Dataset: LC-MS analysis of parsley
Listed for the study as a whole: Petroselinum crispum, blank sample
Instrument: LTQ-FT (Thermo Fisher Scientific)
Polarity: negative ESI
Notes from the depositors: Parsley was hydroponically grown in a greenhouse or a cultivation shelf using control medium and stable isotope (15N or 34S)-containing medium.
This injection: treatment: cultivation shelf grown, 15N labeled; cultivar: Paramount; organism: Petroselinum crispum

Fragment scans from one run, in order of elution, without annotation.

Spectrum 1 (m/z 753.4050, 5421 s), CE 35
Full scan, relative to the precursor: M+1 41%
- 221.1823 79
- 249.2732 110
- 253.1512 30
- 457.1746 148
- 475.3649 69
- 689.5372 80
- 707.5112 999

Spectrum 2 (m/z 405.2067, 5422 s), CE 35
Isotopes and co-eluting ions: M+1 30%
- 145.0762 27
- 299.3141 46
- 333.3201 22
- 341.2965 42
- 349.2471 494
- 359.3035 22
- 361.2953 125
- 377.3044 35
- 387.2671 999

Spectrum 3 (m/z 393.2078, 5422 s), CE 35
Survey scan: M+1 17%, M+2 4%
- 277.1437 999
- 278.1604 519

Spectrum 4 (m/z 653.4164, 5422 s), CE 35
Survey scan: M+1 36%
- 200.0163 20
- 207.0635 24
- 217.1713 999
- 218.1777 39
- 255.2827 652
- 320.0112 24
- 325.0021 35
- 393.2601 46
- 397.3817 84
- 415.2485 61
- 435.2761 52
- 453.3856 244
- 535.2894 21
- 569.4498 94
- 573.5978 28
- 590.2602 24
- 591.4510 34
- 599.6544 34
- 603.4715 23
- 607.3794 67
- 609.5851 88
- 617.7965 27
- 634.6487 37
- 635.8010 43
- 638.3030 41

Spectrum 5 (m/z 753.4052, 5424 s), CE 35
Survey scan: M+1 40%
- 221.1363 80
- 249.2744 71
- 253.1953 21
- 457.2487 120
- 475.4207 63
- 689.4199 78
- 707.4628 999

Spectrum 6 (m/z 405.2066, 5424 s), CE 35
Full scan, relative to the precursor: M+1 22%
- 144.9079 25
- 163.1407 21
- 311.2380 29
- 341.3027 22
- 349.3131 410
- 359.3546 42
- 361.3241 61
- 377.2531 26
- 387.3397 999
- 389.4546 27

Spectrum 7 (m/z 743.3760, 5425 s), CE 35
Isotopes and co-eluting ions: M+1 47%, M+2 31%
- 255.2695 140
- 279.0990 349
- 309.0327 153
- 311.2626 116
- 391.1130 117
- 407.2990 131
- 412.4559 347
- 417.0479 197
- 453.3547 91
- 472.7629 96
- 475.3757 189
- 505.6138 287
- 507.4600 999
- 569.3072 86
- 597.4614 138
- 598.1407 86
- 609.2053 126
- 639.1845 82
- 649.3343 150
- 654.3535 71
- 660.7501 77
- 668.9740 74
- 679.4859 92
- 680.8162 251
- 681.9473 421
- 686.3651 93
- 689.6938 375
- 693.1287 93
- 696.4993 122
- 697.5997 680
- 700.0071 301
- 707.0517 383
- 707.6768 960
- 725.5137 822
- 726.6909 123
- 728.8295 89

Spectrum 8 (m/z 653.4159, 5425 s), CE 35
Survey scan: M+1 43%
- 215.1946 35
- 217.2324 999
- 218.1094 61
- 255.2194 783
- 313.0195 29
- 387.2437 59
- 397.2524 36
- 411.4726 24
- 415.3318 32
- 422.9707 25
- 453.3132 332
- 509.4023 43
- 541.7110 20
- 553.7075 69
- 563.4261 21
- 569.2139 30
- 593.2635 21
- 595.4803 40
- 597.5685 80
- 606.4456 70
- 607.3572 33
- 609.1205 44
- 617.3657 37
- 635.2822 235
- 636.4341 51

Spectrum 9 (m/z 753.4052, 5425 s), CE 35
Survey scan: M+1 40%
- 224.2573 32
- 239.2274 29
- 293.2155 26
- 311.2463 35
- 336.9552 20
- 430.9827 23
- 458.4186 62
- 459.4129 37
- 476.4985 23
- 477.4793 77
- 487.2324 34
- 500.0596 21
- 504.2126 48
- 601.3918 25
- 610.5840 31
- 623.4078 21
- 654.8449 35
- 672.0013 51
- 691.0444 73
- 691.8099 36
- 707.3674 29
- 708.5596 278
- 709.5515 999
- 718.3020 57
- 728.0723 23
- 737.2076 81

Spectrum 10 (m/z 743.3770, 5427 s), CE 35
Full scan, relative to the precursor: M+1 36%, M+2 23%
- 249.2411 453
- 253.1840 129
- 399.4438 51
- 407.1058 117
- 431.3719 307
- 439.3587 37
- 441.2031 40
- 446.9675 42
- 457.3654 97
- 475.3885 61
- 482.3121 96
- 483.1570 53
- 485.1417 71
- 487.4250 37
- 507.3705 999
- 526.7097 30
- 561.5568 52
- 570.0921 58
- 571.2357 150
- 579.7287 134
- 581.5128 62
- 595.9589 32
- 597.9521 215
- 639.3295 111
- 651.4202 95
- 659.0038 247
- 665.2914 178
- 683.6562 149
- 689.5145 152
- 696.6983 46
- 700.0464 37
- 707.4352 519
- 708.5856 141
- 711.4713 236
- 725.1428 554
- 725.7818 54

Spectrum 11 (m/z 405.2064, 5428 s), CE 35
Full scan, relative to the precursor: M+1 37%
- 144.9933 31
- 299.2866 45
- 305.3068 20
- 349.3325 405
- 359.2791 36
- 361.3334 50
- 377.3733 26
- 387.2474 999
- 388.1599 21
- 389.2578 21

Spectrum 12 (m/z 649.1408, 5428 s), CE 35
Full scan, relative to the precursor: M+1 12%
- 311.2497 107
- 313.2158 41
- 338.1970 22
- 348.0963 22
- 371.0726 28
- 387.4164 123
- 445.4213 55
- 456.5064 33
- 459.4917 38
- 469.1974 76
- 488.0664 40
- 503.1672 63
- 531.5069 30
- 538.4349 82
- 563.1440 63
- 566.9394 27
- 570.2625 47
- 573.4239 68
- 575.6517 97
- 579.4942 31
- 591.3107 103
- 603.3678 112
- 605.2428 999
- 607.6066 71
- 611.5677 43
- 612.7962 26
- 613.8049 45
- 628.6464 65
- 630.5135 148
- 631.3704 95

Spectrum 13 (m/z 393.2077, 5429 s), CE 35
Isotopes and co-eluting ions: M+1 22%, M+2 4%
- 277.0928 999

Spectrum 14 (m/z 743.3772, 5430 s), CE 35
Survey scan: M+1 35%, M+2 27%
- 221.1364 57
- 279.1899 21
- 337.2097 25
- 411.4639 37
- 412.4847 244
- 413.4819 100
- 417.3116 42
- 457.3015 77
- 459.1292 25
- 463.2927 21
- 476.9614 27
- 481.2324 114
- 485.0626 89
- 505.4357 70
- 507.3244 999
- 575.2861 29
- 591.4080 51
- 597.6837 82
- 613.1829 25
- 638.9944 238
- 650.6442 55
- 656.6985 79
- 667.4694 47
- 671.7713 22
- 689.2311 173
- 689.8925 80
- 695.5444 79
- 696.6211 97
- 698.7366 31
- 699.3687 116
- 707.4196 810
- 711.4662 93
- 725.2480 401
- 734.2693 29

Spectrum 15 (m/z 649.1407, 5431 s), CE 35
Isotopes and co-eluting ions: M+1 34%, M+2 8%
- 273.0219 62
- 311.3442 40
- 347.1301 22
- 388.3903 41
- 397.2098 29
- 406.4725 30
- 413.4974 45
- 447.3673 52
- 575.0036 36
- 576.7739 26
- 581.5008 31
- 594.5159 34
- 602.4165 30
- 603.1105 95
- 605.2850 999
- 606.1592 35
- 612.8219 31
- 613.6341 39
- 630.8688 74

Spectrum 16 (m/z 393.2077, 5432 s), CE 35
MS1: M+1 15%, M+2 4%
- 277.1583 999

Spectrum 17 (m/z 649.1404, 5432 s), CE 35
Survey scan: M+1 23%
- 198.8629 23
- 231.0972 86
- 289.2833 50
- 293.2836 45
- 297.3176 72
- 321.3271 38
- 349.1155 27
- 387.0552 37
- 431.2362 25
- 443.4955 38
- 447.5134 23
- 448.4142 21
- 467.4745 67
- 475.4329 87
- 530.6909 27
- 535.1028 48
- 563.1713 170
- 584.7230 23
- 589.6711 73
- 591.4456 95
- 603.2357 146
- 605.2891 999
- 611.5478 28
- 625.0956 51
- 630.3039 87
- 631.4182 109
- 632.0319 37

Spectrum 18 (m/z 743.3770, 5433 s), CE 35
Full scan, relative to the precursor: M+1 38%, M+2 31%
- 225.2019 22
- 247.0439 40
- 249.1281 72
- 252.2161 25
- 255.2954 999
- 259.2675 101
- 279.2496 944
- 281.2709 35
- 297.1641 25
- 333.2093 89
- 373.3416 21
- 391.3633 109
- 407.2369 27
- 414.3644 21
- 415.4495 135
- 446.1336 23
- 481.4911 42
- 483.3389 44
- 489.3978 178
- 507.5425 118
- 508.3895 166
- 509.2475 98
- 535.3868 48
- 565.3017 33
- 639.2131 81
- 681.0566 739
- 689.9352 48
- 699.4644 70
- 700.8138 87
- 701.8782 106
- 707.4868 359
- 709.1502 73
- 712.7945 29
- 726.6619 29
- 727.4704 110
- 729.0120 55

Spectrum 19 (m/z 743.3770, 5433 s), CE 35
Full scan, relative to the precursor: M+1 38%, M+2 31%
- 226.8199 75
- 249.1833 316
- 254.1752 45
- 338.3576 136
- 383.2624 58
- 391.4499 68
- 408.3254 43
- 413.2353 360
- 413.9659 230
- 415.2255 48
- 431.2520 120
- 432.2175 431
- 475.2996 217
- 482.1996 101
- 486.4582 184
- 488.7955 85
- 499.7357 65
- 507.4109 766
- 508.5997 379
- 546.1385 88
- 597.6479 42
- 598.7288 37
- 612.2079 100
- 639.3015 70
- 640.5086 94
- 654.9825 120
- 668.1756 140
- 681.6271 50
- 697.7679 48
- 698.3887 207
- 707.7336 169
- 708.4833 857
- 712.2786 116
- 724.6644 141
- 726.3094 999
- 728.6550 146

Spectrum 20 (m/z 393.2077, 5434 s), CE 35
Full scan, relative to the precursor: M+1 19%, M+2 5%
- 277.1356 999
- 278.2098 26

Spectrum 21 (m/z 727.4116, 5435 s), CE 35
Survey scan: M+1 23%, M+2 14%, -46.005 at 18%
- 370.3179 27
- 394.2588 70
- 397.1009 130
- 473.0409 27
- 476.7462 23
- 497.3053 59
- 501.5602 39
- 505.5003 21
- 543.4482 41
- 581.3311 72
- 597.0430 27
- 611.4756 36
- 643.7136 34
- 651.2000 30
- 681.2656 999
- 681.8751 88
- 683.0126 20
- 690.9233 47
- 708.9931 116
- 709.6575 49

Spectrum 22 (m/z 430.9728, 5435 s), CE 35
- 144.9877 182
- 168.9610 934
- 171.9854 38
- 195.2204 31
- 200.9248 73
- 218.9674 46
- 230.9023 47
- 237.8920 33
- 242.1072 30
- 255.2876 94
- 269.2465 182
- 281.0434 999
- 282.7081 66
- 312.0804 46
- 314.3162 41
- 328.3353 202
- 338.3015 67
- 342.7339 29
- 345.3104 38
- 351.3115 44
- 357.2376 184
- 358.6719 34
- 359.3014 116
- 363.0414 58
- 369.0851 69
- 384.6763 369
- 385.4238 246
- 386.4554 182
- 387.1163 134
- 389.6795 53
- 399.2038 199
- 403.1162 56
- 411.0024 115
- 412.9824 876
- 416.2126 55
- 429.0003 56

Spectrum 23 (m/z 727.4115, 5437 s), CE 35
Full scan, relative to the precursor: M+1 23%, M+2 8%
- 393.1422 31
- 397.2603 74
- 475.1697 22
- 554.8522 20
- 559.1598 21
- 630.3061 28
- 635.5612 21
- 658.3018 31
- 659.3772 59
- 663.0740 97
- 680.8568 199
- 681.4592 999
- 699.5251 24
- 708.5222 54
- 709.5552 71

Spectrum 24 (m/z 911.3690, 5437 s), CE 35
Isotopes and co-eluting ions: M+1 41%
- 285.2357 315
- 379.3568 284
- 396.9963 188
- 477.6815 114
- 490.8975 252
- 540.3723 694
- 561.3441 170
- 579.3979 131
- 590.5302 313
- 612.5560 402
- 634.1713 237
- 640.6096 179
- 647.7120 598
- 659.3815 732
- 681.3504 198
- 699.1266 249
- 757.6738 287
- 791.8792 211
- 811.3505 294
- 828.8318 366
- 839.3016 999
- 857.5036 375
- 864.9283 353
- 873.8023 264
- 893.5886 770

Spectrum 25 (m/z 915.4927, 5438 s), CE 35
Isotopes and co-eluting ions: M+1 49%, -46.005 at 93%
- 423.4908 628
- 481.2614 241
- 529.8118 310
- 537.5259 362
- 605.2108 159
- 627.5270 216
- 656.5449 441
- 715.4337 999
- 725.6643 862
- 825.4461 239
- 852.7913 441
- 853.8376 250
- 878.9715 360
- 888.5958 399
- 896.8106 630
- 897.8726 670
- 898.5641 393

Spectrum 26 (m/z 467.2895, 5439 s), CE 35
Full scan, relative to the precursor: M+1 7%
- 269.2840 999
- 421.2766 53
- 449.3120 554
- 450.4391 196

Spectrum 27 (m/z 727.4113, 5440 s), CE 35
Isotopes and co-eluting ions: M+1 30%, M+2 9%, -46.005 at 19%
- 341.3195 36
- 393.4809 26
- 401.0654 21
- 427.2769 22
- 433.1607 23
- 453.3351 45
- 461.3183 26
- 493.5348 23
- 495.1687 28
- 551.1568 20
- 571.2519 25
- 583.3470 32
- 589.7725 60
- 629.7397 25
- 663.0971 42
- 681.4291 999
- 683.1597 68
- 691.3333 44
- 705.6617 29
- 708.5184 61
- 709.4133 73

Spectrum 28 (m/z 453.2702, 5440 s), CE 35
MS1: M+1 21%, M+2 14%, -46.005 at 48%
- 407.3377 999
- 435.2060 51

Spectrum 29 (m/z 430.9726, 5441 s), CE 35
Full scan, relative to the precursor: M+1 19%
- 143.1664 49
- 145.0283 137
- 168.9876 724
- 180.9558 25
- 217.0200 36
- 231.0663 81
- 255.2809 33
- 269.0962 169
- 281.1035 999
- 282.1991 72
- 283.1905 27
- 320.3370 26
- 327.2560 46
- 331.2753 76
- 338.2995 25
- 339.7531 23
- 340.9865 41
- 341.7513 25
- 342.8113 105
- 344.1118 37
- 345.3177 21
- 347.3059 31
- 359.3510 45
- 369.2986 45
- 371.0636 45
- 385.2304 277
- 386.7480 177
- 389.1927 103
- 391.4641 27
- 394.4609 92
- 395.3695 70
- 402.2814 57
- 412.3740 174
- 413.2981 169
- 414.2234 36
- 415.2416 20

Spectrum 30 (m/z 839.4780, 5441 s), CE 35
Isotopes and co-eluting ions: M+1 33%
- 269.0122 187
- 367.1133 67
- 393.4691 81
- 409.2170 410
- 441.3829 104
- 445.3972 77
- 452.9078 131
- 480.2272 77
- 508.5200 247
- 525.4448 293
- 527.6174 95
- 531.3483 95
- 585.3584 85
- 601.2221 225
- 636.4350 122
- 644.9080 275
- 659.7909 90
- 699.6665 58
- 721.7779 58
- 750.2024 131
- 751.4708 269
- 754.2972 64
- 754.9164 97
- 756.1331 103
- 763.6323 108
- 779.3745 190
- 792.1813 285
- 793.2834 253
- 795.1387 164
- 797.5514 213
- 819.5284 108
- 820.7377 259
- 821.7573 999

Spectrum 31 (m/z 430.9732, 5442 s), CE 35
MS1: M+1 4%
- 144.8657 180
- 152.8866 28
- 163.1136 41
- 169.0134 944
- 218.0814 22
- 218.9760 80
- 220.9431 39
- 231.0371 46
- 269.0324 79
- 281.0566 999
- 282.1637 21
- 285.0116 48
- 288.9673 64
- 291.1584 32
- 333.0952 23
- 339.3680 102
- 340.3282 59
- 341.2177 74
- 359.0146 40
- 361.1631 30
- 377.1898 109
- 385.0990 160
- 387.3521 67
- 393.1153 65
- 393.8900 21
- 395.3520 78
- 400.4481 57
- 403.2060 37
- 411.3281 76
- 412.2285 127
- 413.4066 291
- 415.3243 60
- 425.1285 27

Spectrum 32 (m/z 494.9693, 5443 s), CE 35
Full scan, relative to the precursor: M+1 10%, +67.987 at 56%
- 431.0867 999

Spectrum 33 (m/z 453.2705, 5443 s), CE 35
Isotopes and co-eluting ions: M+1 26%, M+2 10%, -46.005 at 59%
- 407.3204 999
- 435.2877 39

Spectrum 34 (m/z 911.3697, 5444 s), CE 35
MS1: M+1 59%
- 274.2179 551
- 285.1293 334
- 387.6647 399
- 397.1758 247
- 406.9732 431
- 453.3744 281
- 485.7263 194
- 551.5987 215
- 596.5483 199
- 612.2433 314
- 631.0897 289
- 644.1908 267
- 665.5715 474
- 708.8663 540
- 711.7619 491
- 722.9806 185
- 730.9766 396
- 823.5487 162
- 838.9286 293
- 863.1996 999
- 864.6342 237
- 866.9498 170
- 868.3688 393
- 892.5766 208
- 893.7470 884
- 904.0305 266

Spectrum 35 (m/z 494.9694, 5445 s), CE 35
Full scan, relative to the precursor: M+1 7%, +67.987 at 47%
- 255.2592 23
- 431.0238 999
- 476.5203 20
- 477.4235 24

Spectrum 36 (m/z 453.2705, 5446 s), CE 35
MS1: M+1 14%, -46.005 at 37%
- 407.3886 999
- 434.9931 52

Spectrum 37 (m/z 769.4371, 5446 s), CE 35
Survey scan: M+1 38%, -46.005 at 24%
- 221.8093 175
- 244.9446 101
- 277.2126 248
- 296.8297 255
- 299.1258 184
- 323.2274 327
- 359.3548 120
- 437.0960 403
- 441.3892 261
- 459.2649 242
- 463.1906 357
- 465.1707 290
- 481.4340 145
- 497.3547 171
- 505.4410 760
- 517.4734 234
- 545.5012 206
- 555.5023 114
- 607.7115 797
- 645.5652 368
- 669.1664 383
- 681.2377 197
- 684.8701 113
- 695.1538 616
- 695.7872 246
- 701.0312 281
- 714.5665 158
- 722.8526 177
- 723.6841 88
- 725.5092 999
- 733.1309 183
- 741.6354 170
- 751.0062 379
- 751.7980 531
- 753.4784 116
- 767.1994 385

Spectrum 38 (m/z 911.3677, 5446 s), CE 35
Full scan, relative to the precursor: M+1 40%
- 292.1698 241
- 347.1359 375
- 401.4565 586
- 525.2996 176
- 559.2928 186
- 575.3206 466
- 583.4155 456
- 587.3414 337
- 607.3642 226
- 641.6779 596
- 646.2707 326
- 663.7065 216
- 674.7844 146
- 743.4463 816
- 827.3312 699
- 865.3237 177
- 875.8460 157
- 893.3531 999

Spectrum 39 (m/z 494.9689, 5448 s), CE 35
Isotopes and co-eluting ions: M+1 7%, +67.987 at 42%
- 430.9891 999
- 476.3250 22
- 477.4106 35

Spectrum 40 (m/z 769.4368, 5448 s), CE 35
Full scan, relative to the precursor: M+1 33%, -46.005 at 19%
- 303.0705 338
- 367.1816 574
- 397.0126 85
- 442.4529 223
- 465.2344 213
- 477.6890 177
- 481.4247 223
- 519.3088 116
- 547.6694 183
- 567.7676 217
- 588.1524 347
- 601.4401 442
- 609.5159 240
- 612.4925 122
- 617.0848 171
- 633.4022 80
- 665.1934 459
- 685.4541 165
- 689.1656 92
- 699.5688 173
- 701.2642 177
- 705.3464 307
- 711.4289 119
- 722.2915 107
- 723.3140 999
- 731.1982 125
- 733.3199 223
- 737.3624 223
- 738.6403 291
- 741.2925 441
- 750.6776 319
- 751.3633 314
- 752.4966 85
- 759.7140 165
- 761.4158 103
- 765.6161 176
